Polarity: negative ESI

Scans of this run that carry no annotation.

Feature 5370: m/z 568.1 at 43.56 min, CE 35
|ProductMz|intensity|
|:---|:---|
|523.2|26|
|521.8|59|
|521.0|43|
|510.9|34|
|508.8|23|
|500.7|51|
|499.8|44|
|498.6|20|
|348.9|23|
|347.9|999|
|324.9|21|
|304.0|129|
|218.8|40|
|207.1|184|

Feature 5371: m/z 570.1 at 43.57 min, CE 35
|ProductMz|intensity|
|:---|:---|
|527.3|27|
|526.7|37|
|525.5|32|
|524.6|78|
|523.7|74|
|523.0|50|
|512.5|48|
|502.7|99|
|502.0|100|
|500.7|140|
|486.8|26|
|484.8|22|
|437.7|34|
|403.2|25|
|351.0|43|
|349.9|82|
|348.8|495|
|347.8|999|
|305.1|55|
|304.1|150|
|220.9|29|
|209.1|22|
|208.0|27|
|207.1|194|

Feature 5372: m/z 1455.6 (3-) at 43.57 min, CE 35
|ProductMz|intensity|
|:---|:---|
|1438.5|130|
|1437.5|239|
|1435.3|171|
|1434.4|761|
|1433.7|399|
|1433.0|292|
|1432.2|219|
|1429.3|328|
|1428.6|388|
|1427.6|999|
|1426.5|409|
|1423.7|243|
|1422.6|658|
|1421.7|423|
|1420.5|123|
|1419.6|164|
|1418.9|239|
|1418.1|219|
|1417.1|454|
|1416.2|266|
|1415.6|144|
|1414.4|217|
|1413.3|156|
|1412.4|281|
|1411.4|285|
|1410.2|92|
|1409.0|132|
|1407.5|75|
|1406.4|74|
|1405.6|149|
|1404.5|154|
|1401.9|170|
|1389.2|77|
|1268.1|80|
|1096.2|135|
|1079.4|112|

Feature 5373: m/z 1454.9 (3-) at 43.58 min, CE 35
|ProductMz|intensity|
|:---|:---|
|1437.6|156|
|1434.5|479|
|1433.7|613|
|1432.4|240|
|1431.8|248|
|1428.9|434|
|1427.7|999|
|1426.3|419|
|1423.3|604|
|1422.4|455|
|1421.7|192|
|1420.5|164|
|1419.5|324|
|1418.3|272|
|1416.8|370|
|1416.1|619|
|1415.1|118|
|1413.8|107|
|1413.1|201|
|1412.3|307|
|1410.2|286|
|1408.9|105|
|1406.9|171|
|1405.6|164|
|1404.7|75|
|1402.8|130|
|1401.8|214|
|1398.5|76|
|1396.2|149|
|1394.9|113|
|1284.9|79|
|1283.8|72|
|1268.2|102|
|1096.4|107|
|1070.7|113|
|1053.4|100|

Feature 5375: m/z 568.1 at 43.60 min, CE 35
|ProductMz|intensity|
|:---|:---|
|549.6|26|
|521.8|52|
|521.1|52|
|510.9|45|
|508.8|26|
|500.8|65|
|499.7|32|
|498.6|25|
|484.7|33|
|432.7|32|
|348.9|26|
|347.9|999|
|304.1|143|
|219.1|36|
|207.0|253|

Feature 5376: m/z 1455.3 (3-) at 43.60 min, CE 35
|ProductMz|intensity|
|:---|:---|
|1438.3|97|
|1437.4|101|
|1434.8|311|
|1433.8|795|
|1432.8|398|
|1431.8|240|
|1429.5|165|
|1428.8|349|
|1427.7|999|
|1426.7|315|
|1426.0|152|
|1423.7|155|
|1422.7|634|
|1421.6|389|
|1419.6|290|
|1418.7|293|
|1417.9|156|
|1417.1|458|
|1416.2|430|
|1415.1|125|
|1413.5|266|
|1412.6|208|
|1411.5|206|
|1410.5|149|
|1408.3|75|
|1407.5|117|
|1406.3|146|
|1405.2|140|
|1402.2|196|
|1401.5|154|
|1398.6|115|
|1396.1|77|
|1391.9|95|
|1268.2|83|
|1096.2|127|
|1053.5|80|

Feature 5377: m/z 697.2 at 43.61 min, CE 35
|ProductMz|intensity|
|:---|:---|
|677.5|126|
|674.7|95|
|662.9|45|
|653.1|999|
|651.2|390|
|649.9|92|
|649.2|172|
|640.8|367|
|638.6|245|
|634.0|85|
|629.9|143|
|627.9|46|
|619.8|253|
|618.9|640|
|606.1|64|
|602.3|186|
|601.4|217|
|600.5|203|
|599.2|666|
|594.2|79|
|593.2|719|
|582.5|46|
|575.7|52|
|575.1|42|
|560.7|183|
|538.9|286|
|538.1|296|
|515.2|53|
|487.4|68|
|475.9|88|
|445.2|40|
|368.7|52|
|347.9|853|
|304.2|204|
|221.1|48|
|207.0|73|

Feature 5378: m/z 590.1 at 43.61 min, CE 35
|ProductMz|intensity|
|:---|:---|
|567.1|69|
|547.3|43|
|546.2|75|
|545.2|45|
|544.3|43|
|543.4|118|
|541.8|137|
|533.9|45|
|532.9|404|
|531.9|942|
|522.9|649|
|522.2|223|
|521.1|72|
|520.3|142|
|512.0|79|
|507.1|41|
|500.0|46|
|497.1|44|
|488.8|49|
|487.1|48|
|484.2|70|
|462.8|261|
|453.5|53|
|450.0|64|
|448.9|987|
|447.4|68|
|429.4|98|
|370.1|45|
|368.3|49|
|349.1|48|
|348.4|47|
|305.1|206|
|304.1|999|
|208.2|134|
|207.0|867|
|203.0|41|

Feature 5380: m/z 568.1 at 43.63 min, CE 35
|ProductMz|intensity|
|:---|:---|
|550.1|46|
|548.2|24|
|536.1|21|
|522.9|33|
|521.8|38|
|520.8|53|
|510.9|27|
|508.9|21|
|500.6|104|
|484.8|57|
|348.8|37|
|347.8|999|
|304.0|136|
|218.8|50|
|207.1|128|

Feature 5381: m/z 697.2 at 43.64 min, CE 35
|ProductMz|intensity|
|:---|:---|
|678.9|76|
|676.0|90|
|654.0|151|
|653.0|999|
|651.4|331|
|649.3|175|
|640.6|264|
|639.6|83|
|638.8|111|
|631.9|73|
|629.9|165|
|621.7|45|
|620.2|143|
|619.1|341|
|601.7|215|
|600.5|330|
|599.4|682|
|594.0|130|
|593.1|524|
|585.1|43|
|582.1|76|
|560.6|117|
|556.0|87|
|547.9|61|
|538.0|248|
|535.1|65|
|514.8|42|
|514.1|49|
|494.1|130|
|456.9|42|
|444.9|59|
|348.7|42|
|347.9|640|
|304.1|98|
|289.0|61|
|206.9|122|

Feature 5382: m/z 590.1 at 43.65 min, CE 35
|ProductMz|intensity|
|:---|:---|
|571.6|71|
|569.2|78|
|560.3|34|
|547.2|135|
|545.1|69|
|543.9|243|
|542.8|130|
|542.1|43|
|535.0|41|
|532.9|251|
|531.9|572|
|530.0|105|
|522.8|793|
|520.7|142|
|519.8|33|
|511.9|54|
|499.9|34|
|497.8|77|
|496.7|72|
|478.2|68|
|463.0|128|
|449.9|172|
|448.8|999|
|433.7|61|
|430.9|78|
|418.5|67|
|417.7|41|
|392.3|47|
|372.9|33|
|348.7|36|
|346.1|43|
|305.1|272|
|304.2|844|
|271.8|47|
|208.1|197|
|207.1|838|

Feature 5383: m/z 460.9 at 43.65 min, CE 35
|ProductMz|intensity|
|:---|:---|
|442.4|25|
|431.6|22|
|417.7|35|
|416.6|51|
|415.8|42|
|415.0|46|
|413.7|64|
|403.8|149|
|402.8|999|
|393.0|68|
|319.0|24|
|305.1|23|
|304.1|52|
|219.0|106|
|207.0|65|
|162.0|21|
|160.8|40|

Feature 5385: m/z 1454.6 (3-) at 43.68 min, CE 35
|ProductMz|intensity|
|:---|:---|
|1438.4|188|
|1437.7|277|
|1435.1|325|
|1434.3|838|
|1433.6|377|
|1432.8|796|
|1431.7|204|
|1429.9|108|
|1429.1|508|
|1428.4|450|
|1427.6|999|
|1426.5|269|
|1425.6|203|
|1423.4|367|
|1422.7|419|
|1421.9|334|
|1420.8|145|
|1419.9|120|
|1419.1|303|
|1418.2|439|
|1417.0|302|
|1416.3|646|
|1415.5|355|
|1413.4|312|
|1412.5|179|
|1411.5|387|
|1410.9|243|
|1408.4|117|
|1407.2|158|
|1405.0|145|
|1402.3|229|
|1401.5|216|
|1285.1|140|
|1268.3|120|
|1096.8|108|
|1096.0|123|

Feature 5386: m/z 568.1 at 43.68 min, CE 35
|ProductMz|intensity|
|:---|:---|
|523.9|26|
|522.5|28|
|521.4|42|
|510.7|42|
|500.4|46|
|499.0|21|
|498.3|22|
|483.5|38|
|431.7|24|
|430.8|31|
|349.0|29|
|347.9|999|
|304.0|206|
|218.9|61|
|207.0|166|

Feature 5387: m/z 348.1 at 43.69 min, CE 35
|ProductMz|intensity|
|:---|:---|
|305.0|174|
|304.0|997|
|291.9|32|
|290.8|271|
|208.0|120|
|207.0|999|

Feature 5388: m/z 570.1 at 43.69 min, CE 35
|ProductMz|intensity|
|:---|:---|
|526.5|23|
|524.8|49|
|523.9|87|
|513.4|57|
|512.5|25|
|502.8|80|
|502.0|29|
|500.5|44|
|432.8|58|
|416.7|29|
|349.9|56|
|348.9|269|
|347.8|999|
|305.1|40|
|304.0|179|
|221.0|38|
|208.0|20|
|207.0|140|

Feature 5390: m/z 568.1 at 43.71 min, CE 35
|ProductMz|intensity|
|:---|:---|
|551.3|20|
|547.7|23|
|522.1|34|
|510.8|21|
|500.9|66|
|498.7|38|
|432.8|25|
|415.4|23|
|347.8|999|
|304.1|153|
|218.8|53|
|207.0|212|

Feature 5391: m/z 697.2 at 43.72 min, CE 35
|ProductMz|intensity|
|:---|:---|
|680.1|123|
|675.6|78|
|653.9|181|
|653.0|415|
|651.5|325|
|650.6|157|
|649.6|235|
|641.2|82|
|640.5|757|
|639.8|151|
|638.8|220|
|629.9|188|
|627.2|231|
|620.3|141|
|619.0|671|
|601.5|206|
|600.3|578|
|599.4|863|
|594.2|348|
|593.0|999|
|575.3|120|
|561.9|79|
|560.4|101|
|559.4|106|
|541.3|119|
|538.1|380|
|515.0|156|
|504.0|86|
|494.1|252|
|457.3|119|
|453.3|101|
|452.2|99|
|347.9|898|
|304.2|189|
|270.2|76|
|207.0|307|

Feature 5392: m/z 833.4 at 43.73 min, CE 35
|ProductMz|intensity|
|:---|:---|
|800.3|24|
|786.8|198|
|785.3|45|
|773.6|40|
|766.0|59|
|764.5|53|
|748.5|61|
|743.6|32|
|728.1|20|
|711.1|38|
|703.1|30|
|697.6|21|
|696.4|26|
|691.0|26|
|683.8|25|
|636.1|38|
|624.0|22|
|613.4|31|
|600.3|456|
|599.4|999|
|592.2|34|
|591.5|52|
|589.8|108|
|553.2|35|
|539.2|23|
|505.0|22|

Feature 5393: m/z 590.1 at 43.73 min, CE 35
|ProductMz|intensity|
|:---|:---|
|571.8|26|
|570.5|63|
|547.3|56|
|546.2|73|
|544.0|185|
|542.9|84|
|541.6|182|
|532.9|153|
|532.0|763|
|529.1|32|
|522.8|999|
|521.3|121|
|520.5|112|
|514.1|38|
|512.1|30|
|503.3|26|
|499.0|24|
|462.8|197|
|460.8|35|
|449.9|122|
|448.9|628|
|444.5|27|
|418.9|32|
|417.1|48|
|391.0|62|
|371.0|38|
|366.0|23|
|333.7|29|
|330.9|42|
|305.1|106|
|304.0|657|
|291.0|27|
|221.0|27|
|218.6|26|
|207.9|42|
|207.0|600|

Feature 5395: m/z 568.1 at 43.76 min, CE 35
|ProductMz|intensity|
|:---|:---|
|549.9|29|
|549.1|22|
|524.4|24|
|521.9|50|
|521.1|38|
|508.7|47|
|500.6|34|
|499.8|23|
|498.7|50|
|431.2|21|
|348.9|64|
|347.8|999|
|303.9|77|
|218.9|27|
|207.0|140|

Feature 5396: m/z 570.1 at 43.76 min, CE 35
|ProductMz|intensity|
|:---|:---|
|550.1|24|
|526.1|37|
|525.0|59|
|524.0|150|
|522.9|97|
|521.8|36|
|512.8|58|
|510.6|33|
|502.7|65|
|501.8|50|
|500.8|58|
|406.9|21|
|349.9|73|
|348.8|319|
|347.8|999|
|304.9|40|
|304.0|170|
|220.8|29|
|206.9|220|

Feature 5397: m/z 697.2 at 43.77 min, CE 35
|ProductMz|intensity|
|:---|:---|
|676.9|65|
|663.1|121|
|653.9|219|
|653.1|999|
|651.1|99|
|650.2|151|
|648.7|59|
|641.3|57|
|640.6|379|
|638.9|215|
|629.6|193|
|628.6|142|
|624.0|83|
|619.8|65|
|618.8|386|
|613.7|144|
|601.2|210|
|600.3|208|
|599.2|879|
|593.8|206|
|592.9|703|
|583.2|77|
|582.0|207|
|560.7|169|
|540.9|136|
|537.9|292|
|535.2|88|
|494.7|128|
|491.3|75|
|348.0|637|
|347.3|69|
|344.2|80|
|331.1|83|
|304.1|225|
|282.8|86|
|206.8|127|

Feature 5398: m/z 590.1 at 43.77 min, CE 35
|ProductMz|intensity|
|:---|:---|
|570.9|69|
|566.5|81|
|547.5|38|
|546.3|145|
|545.2|101|
|544.3|148|
|543.4|241|
|542.6|229|
|540.8|57|
|533.1|260|
|532.0|842|
|530.1|40|
|522.9|999|
|521.9|438|
|520.3|44|
|512.2|48|
|499.0|39|
|496.9|155|
|458.7|44|
|454.2|45|
|452.5|89|
|449.9|206|
|448.9|840|
|393.4|37|
|385.1|37|
|366.8|54|
|354.9|51|
|348.0|48|
|331.0|53|
|327.2|67|
|325.2|57|
|305.2|120|
|304.1|799|
|243.0|42|
|238.3|43|
|207.0|836|

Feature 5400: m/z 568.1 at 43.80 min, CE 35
|ProductMz|intensity|
|:---|:---|
|548.0|21|
|524.4|31|
|522.8|49|
|521.9|61|
|520.8|38|
|510.8|22|
|500.8|52|
|500.1|44|
|498.5|28|
|348.5|27|
|347.8|999|
|304.1|103|
|219.1|40|
|207.0|218|

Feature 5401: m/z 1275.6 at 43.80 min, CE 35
|ProductMz|intensity|
|:---|:---|
|1255.4|221|
|1254.3|330|
|1253.1|863|
|1239.2|332|
|1229.6|284|
|1227.9|999|
|1224.6|190|
|1213.9|132|
|1206.4|102|
|1182.6|645|
|1181.4|113|
|1151.3|254|
|1125.5|280|
|1114.2|131|
|1112.4|113|
|1097.3|229|
|1093.0|504|
|1070.7|160|
|1052.4|385|
|925.6|91|
|822.3|130|
|660.9|346|
|610.0|516|
|605.4|213|

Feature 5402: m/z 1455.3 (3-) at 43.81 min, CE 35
|ProductMz|intensity|
|:---|:---|
|1437.5|170|
|1435.2|205|
|1434.3|999|
|1433.3|583|
|1432.4|157|
|1431.8|268|
|1429.2|331|
|1428.3|562|
|1427.5|733|
|1426.6|410|
|1425.8|221|
|1423.7|217|
|1422.9|568|
|1422.2|418|
|1421.1|264|
|1419.6|246|
|1418.6|364|
|1417.2|575|
|1416.1|512|
|1413.3|286|
|1412.3|354|
|1411.3|186|
|1410.2|172|
|1408.7|120|
|1408.0|87|
|1407.2|142|
|1406.0|189|
|1405.1|139|
|1404.0|67|
|1402.7|167|
|1401.6|178|
|1395.6|145|
|1285.0|72|
|1267.9|70|
|1096.4|73|
|1053.5|98|

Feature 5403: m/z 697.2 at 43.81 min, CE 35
|ProductMz|intensity|
|:---|:---|
|679.5|92|
|657.9|123|
|653.8|233|
|653.0|497|
|651.8|215|
|650.8|141|
|649.0|68|
|640.8|235|
|638.9|146|
|629.6|91|
|628.5|125|
|620.0|108|
|619.0|481|
|608.3|81|
|601.5|140|
|600.4|166|
|599.4|625|
|594.0|204|
|593.0|999|
|589.0|104|
|582.1|97|
|561.2|182|
|559.3|127|
|545.5|73|
|541.1|94|
|537.9|231|
|535.3|108|
|519.6|84|
|517.0|76|
|491.1|73|
|489.3|61|
|460.4|83|
|347.8|629|
|304.2|255|
|260.5|61|
|206.9|123|

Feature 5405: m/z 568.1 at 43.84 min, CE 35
|ProductMz|intensity|
|:---|:---|
|522.8|21|
|521.6|36|
|520.6|35|
|510.9|28|
|500.8|27|
|500.0|58|
|498.8|47|
|465.9|23|
|348.7|30|
|347.8|999|
|303.9|67|
|218.8|23|
|207.0|169|

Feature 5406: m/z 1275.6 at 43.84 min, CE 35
|ProductMz|intensity|
|:---|:---|
|1257.7|279|
|1256.6|178|
|1242.5|414|
|1239.5|360|
|1237.6|221|
|1231.6|250|
|1230.2|372|
|1228.8|639|
|1228.1|609|
|1227.0|428|
|1214.1|148|
|1209.5|197|
|1206.6|159|
|1189.1|308|
|1180.4|999|
|1170.7|424|
|1146.6|148|
|1138.8|165|
|1136.5|256|
|1111.5|270|
|1109.5|167|
|1053.3|149|
|1052.1|177|
|1051.1|343|
|989.4|433|
|924.7|206|
|897.1|465|
|864.3|234|
|659.3|768|
|600.6|134|
